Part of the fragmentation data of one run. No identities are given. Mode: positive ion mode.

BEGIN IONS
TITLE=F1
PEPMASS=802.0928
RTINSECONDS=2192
472.3320 12
471.3989 29
471.3279 25
470.4122 22
453.3838 25
355.0695 26
329.1767 25
314.2777 12
313.2735 74
310.1581 19
308.2109 22
307.2627 15
301.0590 14
300.0632 20
299.0616 63
285.0091 29
284.2662 18
283.2629 100
239.2366 11
227.2005 30
175.1330 24
157.1223 17
149.0234 15
133.0860 49
117.0913 50
116.1437 23
115.0757 42
113.0601 41
END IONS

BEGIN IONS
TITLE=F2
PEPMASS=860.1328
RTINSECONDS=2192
473.1310 11
469.4151 11
447.1128 16
395.2045 10
373.2532 12
356.0707 10
355.0695 30
347.1887 10
343.1565 22
329.1772 20
314.2768 27
313.2734 100
311.2944 12
310.1585 13
307.2631 13
301.0597 14
300.0616 22
299.0616 67
285.0092 24
283.2628 13
239.2370 16
227.2007 10
175.1331 24
157.1224 15
149.0234 16
133.0861 38
130.1592 34
123.1171 10
END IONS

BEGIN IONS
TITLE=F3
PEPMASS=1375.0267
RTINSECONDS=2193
419.1172 10
403.2126 10
402.2066 11
385.2025 14
358.2161 7
347.1874 33
342.1484 11
330.1802 13
329.1768 75
314.2765 20
313.2732 100
311.1647 19
310.1584 36
309.1466 6
308.1411 14
266.0916 6
257.2471 6
256.0747 6
242.0599 6
185.9974 7
151.9766 15
131.9868 7
129.9713 8
128.9634 6
113.0600 17
109.1014 8
105.0340 6
95.0860 11
END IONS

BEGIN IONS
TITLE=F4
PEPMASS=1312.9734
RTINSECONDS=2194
313.2727 15
299.0607 8
239.2364 5
219.1010 5
195.0803 4
175.0750 5
173.0597 11
169.1007 4
167.0702 5
133.0860 17
123.1170 6
121.1013 5
117.0912 28
115.0756 21
114.0636 5
113.0600 100
109.1015 8
105.0339 32
99.0810 16
97.1015 5
97.0652 9
95.0861 15
95.0496 7
91.0546 5
END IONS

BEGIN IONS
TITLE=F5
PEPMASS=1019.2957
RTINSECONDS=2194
691.5278 4
479.2512 8
463.2369 6
461.2405 15
458.2432 7
407.2101 13
406.2170 7
405.2141 32
403.2156 15
402.2156 27
389.1996 6
387.2037 13
385.2037 8
384.2051 5
347.1877 6
330.1799 5
329.1773 19
328.1801 8
314.2766 23
313.2733 100
311.1644 5
310.1588 11
257.2473 6
241.0213 10
239.2368 20
238.0244 8
END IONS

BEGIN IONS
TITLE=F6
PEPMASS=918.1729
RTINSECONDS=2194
654.4538 6
519.2806 5
518.2860 5
517.2839 30
516.2852 45
444.2168 5
434.2331 14
417.2257 6
416.2221 25
398.2110 10
355.0695 9
314.2769 14
313.2733 73
300.0617 7
299.0608 22
285.0088 8
257.2455 5
256.2632 10
239.2367 16
228.2039 17
227.2004 100
200.1723 6
199.1692 36
175.1329 7
172.1412 13
171.1379 81
157.1222 5
133.0860 12
END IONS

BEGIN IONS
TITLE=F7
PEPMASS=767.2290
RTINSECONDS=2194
748.6292 7
310.2811 8
309.2782 34
299.0613 7
233.1742 8
228.2036 16
227.2002 100
199.1691 6
175.1327 20
172.1410 9
171.1378 76
END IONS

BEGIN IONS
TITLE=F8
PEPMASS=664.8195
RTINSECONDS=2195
592.4384 5
496.2703 4
495.2662 9
439.2026 4
405.2144 7
402.2163 4
401.2872 5
359.0279 12
355.0686 8
354.2086 10
329.1783 5
315.2796 26
314.2767 94
313.2734 100
309.2787 6
307.2629 6
300.0621 7
299.0615 28
285.0090 11
283.2622 9
258.2508 10
257.2473 13
240.2401 17
239.2368 24
233.1740 5
175.1330 15
157.1223 9
END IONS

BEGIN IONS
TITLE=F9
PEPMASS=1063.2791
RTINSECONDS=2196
1061.6713 26
639.3454 22
621.4211 14
595.3219 24
578.3956 20
577.3918 52
551.2955 20
534.3697 26
533.3667 65
515.3560 19
490.3425 16
489.3394 47
471.3297 23
455.1648 15
445.3140 22
427.3027 19
411.1383 27
367.1117 28
363.9404 23
355.0690 14
329.1764 14
313.2735 67
301.0589 20
300.0620 30
299.0612 100
233.1733 13
175.1329 35
157.1224 16
END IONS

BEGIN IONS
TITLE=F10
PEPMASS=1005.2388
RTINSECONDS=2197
430.2370 21
429.2329 57
373.2555 31
372.2659 23
371.2645 53
356.0695 13
355.0690 34
350.2577 21
343.1551 12
329.1765 14
314.2767 24
313.2734 100
307.2637 18
301.0581 16
300.0619 21
299.0612 75
285.0088 25
239.2368 25
233.1739 14
231.1417 12
227.2006 25
223.1539 23
207.0713 15
195.0832 13
175.1329 36
173.0598 15
171.1377 15
157.1223 21
END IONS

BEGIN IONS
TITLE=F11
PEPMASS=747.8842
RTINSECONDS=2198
745.5078 29
737.5004 6
621.4171 6
505.3322 6
447.2916 7
416.7983 7
416.2956 14
367.2679 7
355.0680 11
343.1544 14
324.1364 10
313.2730 23
313.2032 7
310.1585 7
309.2270 7
300.0620 9
299.0612 34
291.2160 9
285.0094 11
251.1593 22
233.1745 49
231.0627 7
181.9541 7
176.1363 11
175.1329 100
169.0262 18
159.1377 11
157.1223 46
END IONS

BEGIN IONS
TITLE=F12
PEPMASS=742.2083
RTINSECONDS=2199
414.2681 7
413.2653 33
323.1284 4
310.2817 30
309.2782 100
301.1408 9
299.0619 7
283.2630 6
233.1739 6
199.1690 31
175.1329 18
157.1226 6
END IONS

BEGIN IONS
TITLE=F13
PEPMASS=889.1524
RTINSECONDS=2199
557.2172 9
534.3703 12
490.3437 9
359.0280 18
356.0704 14
355.0699 41
329.1767 19
314.2773 15
313.2736 72
310.1582 17
309.2787 21
307.2634 15
301.0591 21
300.0617 35
299.0615 100
285.0091 30
283.2628 12
251.1593 9
239.2368 11
233.1736 12
227.2003 19
219.1742 8
177.1124 10
175.1331 32
173.0600 10
157.1223 19
149.0231 13
133.0861 52
END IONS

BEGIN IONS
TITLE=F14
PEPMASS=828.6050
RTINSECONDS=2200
407.2102 12
405.2144 26
403.2160 8
402.2162 8
387.2033 11
355.0689 13
329.1778 17
328.1804 8
314.2768 11
313.2734 55
310.1593 8
309.2786 8
300.0624 8
299.0615 30
285.0093 11
282.2787 8
241.0215 6
239.2370 6
228.2040 47
227.2005 100
199.1692 15
175.1331 9
172.1413 28
171.1380 90
157.1222 6
133.0861 17
117.0913 19
115.0757 18
END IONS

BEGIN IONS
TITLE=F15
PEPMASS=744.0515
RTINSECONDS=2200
414.2683 11
413.2656 37
343.1560 17
341.1389 14
340.1308 9
339.1234 9
325.1451 8
324.1371 12
323.1285 18
322.1216 20
313.2729 7
310.2818 25
309.2780 20
301.1407 10
299.0619 14
283.2627 8
227.2005 6
200.1725 7
199.1693 11
175.1328 23
157.1223 14
133.0860 13
118.0947 8
117.0913 100
116.0790 6
115.0757 84
113.0600 8
108.0859 9
END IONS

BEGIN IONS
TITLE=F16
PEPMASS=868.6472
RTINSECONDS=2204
853.5817 13
795.5444 15
737.5034 13
679.4594 15
621.4175 15
563.3776 11
505.3355 11
447.2941 11
371.7791 14
359.0275 10
356.0696 17
355.0693 40
314.2768 13
313.2736 55
311.2941 11
307.2637 14
301.0598 15
300.0621 30
299.0615 100
285.0095 36
239.2360 10
233.1744 19
227.2004 17
175.1330 58
173.0595 10
157.1223 29
149.0233 18
133.0861 48
END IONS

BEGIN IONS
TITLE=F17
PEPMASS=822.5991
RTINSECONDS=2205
806.6343 11
420.2380 7
419.2343 22
387.2427 8
364.1750 26
363.1717 100
359.0280 5
356.0707 8
355.0695 23
350.7592 10
350.2576 19
314.2765 5
313.2733 19
308.1124 6
307.2625 9
307.1091 29
301.0587 8
300.0623 11
299.0614 43
285.0092 19
251.0462 9
231.1428 18
227.2004 9
175.1332 5
133.0860 22
124.9999 7
117.0913 14
115.0757 14
END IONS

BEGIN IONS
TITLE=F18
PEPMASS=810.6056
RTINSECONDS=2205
793.6590 14
792.6558 25
749.6324 7
748.6298 12
704.6021 10
660.5775 10
616.5511 8
572.5239 5
528.4989 5
355.0688 9
313.2733 13
309.2782 7
300.0619 6
299.0614 19
285.0090 10
228.2038 11
227.2004 100
199.1692 16
175.1330 12
172.1413 6
171.1379 85
157.1223 6
153.0547 8
149.0233 5
133.0860 13
117.0913 18
115.0757 15
113.0601 9
END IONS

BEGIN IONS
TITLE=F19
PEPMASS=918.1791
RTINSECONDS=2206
519.2825 10
517.2846 16
516.2853 19
434.2335 5
416.2222 9
355.0698 4
314.2768 6
313.2735 30
299.0617 10
299.0266 4
239.2368 7
228.2039 20
227.2005 100
199.1693 6
172.1413 12
171.1380 80
133.0861 6
END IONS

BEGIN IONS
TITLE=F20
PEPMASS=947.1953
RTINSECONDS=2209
619.3054 97
593.4431 26
592.4385 67
570.1954 13
496.2700 13
495.2675 19
486.3455 28
485.3448 100
419.1179 17
405.2135 13
379.1771 15
377.1846 24
355.2109 17
355.0703 35
354.2087 74
329.1786 16
314.2767 26
313.2734 96
307.2630 13
300.0632 16
299.0616 62
285.0095 28
239.2367 16
227.2000 14
175.1332 30
173.0596 16
157.1223 18
133.0860 43
END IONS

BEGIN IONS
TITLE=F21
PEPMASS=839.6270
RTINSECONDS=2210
551.2961 22
533.3661 38
507.2686 22
489.3398 100
445.3133 86
427.3019 27
411.1389 25
401.2874 49
383.2766 20
373.2543 44
371.2643 39
367.1130 44
356.0707 19
355.0692 56
323.0867 43
314.2766 19
313.2733 81
309.2782 29
300.0619 26
299.0613 96
285.0095 45
239.2369 20
175.1330 60
169.0258 24
157.1223 35
133.0860 64
125.0000 35
117.0913 93
END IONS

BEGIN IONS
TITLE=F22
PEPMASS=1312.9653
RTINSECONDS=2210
355.0696 4
313.2736 12
299.0602 4
175.0747 4
173.0593 10
167.0698 5
133.0860 18
123.1171 6
121.1012 5
117.0912 24
115.0756 21
114.0631 6
113.0600 100
109.1014 7
107.0856 4
105.0339 29
99.0809 14
97.0653 6
95.0860 10
95.0495 6
END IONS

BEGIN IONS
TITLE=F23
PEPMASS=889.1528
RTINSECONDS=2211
886.5720 14
560.1928 15
535.3710 13
534.3687 32
533.3659 19
517.2834 12
490.3439 13
489.3378 13
359.0294 16
356.0710 15
355.0692 39
329.1765 20
314.2767 17
313.2732 75
310.1582 16
307.2621 19
301.0583 20
300.0620 35
299.0612 100
285.0089 35
283.2625 18
251.1587 17
233.1737 11
227.2002 18
175.1329 35
157.1222 21
149.0231 13
133.0860 51
END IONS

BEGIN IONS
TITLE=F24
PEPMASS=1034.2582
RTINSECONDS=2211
611.4824 10
592.4465 9
581.4678 9
573.4667 27
393.2595 12
391.2626 18
376.2832 11
373.2529 65
371.7796 11
363.2498 13
356.0697 10
355.0696 23
354.2088 10
335.2168 9
329.1779 8
314.2764 15
313.2733 100
301.0587 10
300.0608 14
299.0614 50
285.0087 18
239.2366 12
186.9470 10
184.9508 25
177.1122 8
175.1327 19
173.0598 14
149.0233 8
END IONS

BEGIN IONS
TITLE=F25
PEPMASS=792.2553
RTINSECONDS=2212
790.5345 19
737.4972 16
680.4653 9
679.4628 17
621.4194 14
563.3741 19
505.3376 14
447.2948 15
356.0696 9
355.0684 19
313.2743 23
309.2273 8
307.2627 12
300.0617 11
299.0612 35
291.2159 16
285.0093 16
257.0773 11
233.1744 54
231.0624 12
229.2157 11
227.2001 8
213.0524 18
187.0366 10
177.1125 17
176.1363 14
175.1328 100
169.0259 49
END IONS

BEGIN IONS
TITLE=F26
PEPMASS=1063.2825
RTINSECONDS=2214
533.3668 10
521.2795 14
519.2808 19
517.2830 10
429.2325 10
385.2032 10
363.9398 40
357.0681 9
355.0682 16
337.9232 17
329.1758 19
314.2770 25
313.2734 91
313.2063 15
301.0594 25
300.0618 31
299.0612 100
299.0278 10
285.0098 20
239.2363 16
233.1743 11
213.9653 9
211.9700 19
175.1332 27
175.0754 10
173.0598 17
157.1225 16
149.0234 16
END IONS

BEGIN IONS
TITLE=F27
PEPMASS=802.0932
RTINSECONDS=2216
796.5453 30
795.5438 55
738.5051 27
737.5004 58
680.4630 23
679.4595 52
621.4183 51
563.3763 45
505.3347 49
471.3971 23
471.3282 49
453.3836 21
447.2924 42
389.2498 29
355.0693 40
313.2734 51
300.0621 24
299.0614 82
285.0092 37
283.2629 37
233.1742 24
227.2004 35
175.1329 57
157.1223 33
133.0860 62
117.0913 100
115.0757 91
113.0601 35
END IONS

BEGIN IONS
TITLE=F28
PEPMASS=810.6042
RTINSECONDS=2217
793.6601 14
792.6551 26
749.6307 6
748.6298 11
704.6022 8
660.5779 7
616.5506 6
572.5264 5
484.4718 8
355.0698 11
313.2737 11
309.2786 5
299.0614 16
285.0093 9
233.1744 6
228.2038 10
227.2005 100
199.1692 16
175.1329 18
172.1413 7
171.1380 80
157.1223 8
153.0547 7
133.0860 12
119.0857 5
117.0913 28
115.0757 21
113.0601 9
END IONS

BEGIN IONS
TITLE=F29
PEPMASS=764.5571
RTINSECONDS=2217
748.6284 24
704.6022 9
660.5766 8
616.5462 5
528.4963 5
484.4705 6
405.2140 9
355.0680 10
329.1779 5
314.2774 7
313.2732 21
301.0598 5
300.0637 7
299.0613 29
285.0095 10
233.1736 7
227.2003 6
209.0834 6
175.1328 30
157.1225 18
133.0859 19
118.0946 7
117.0913 100
116.0789 7
115.0756 86
113.0600 15
109.1014 6
108.0858 8
END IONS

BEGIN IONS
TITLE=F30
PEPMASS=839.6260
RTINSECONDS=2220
551.2953 27
507.2696 17
489.3395 100
445.3136 69
427.3029 25
411.1391 28
401.2875 40
383.2771 19
373.2536 39
371.2650 30
367.1122 40
357.2611 16
356.0701 15
355.0695 44
323.0867 37
314.2766 18
313.2731 72
309.2773 15
300.0615 17
299.0612 74
285.0092 36
239.2366 17
233.1738 18
175.1330 42
157.1223 26
133.0860 48
125.0000 19
117.0913 68
END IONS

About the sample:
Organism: Theonella swinhoei
Acquired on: Q Exactive
Sample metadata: strain: yellow chemotype
Project: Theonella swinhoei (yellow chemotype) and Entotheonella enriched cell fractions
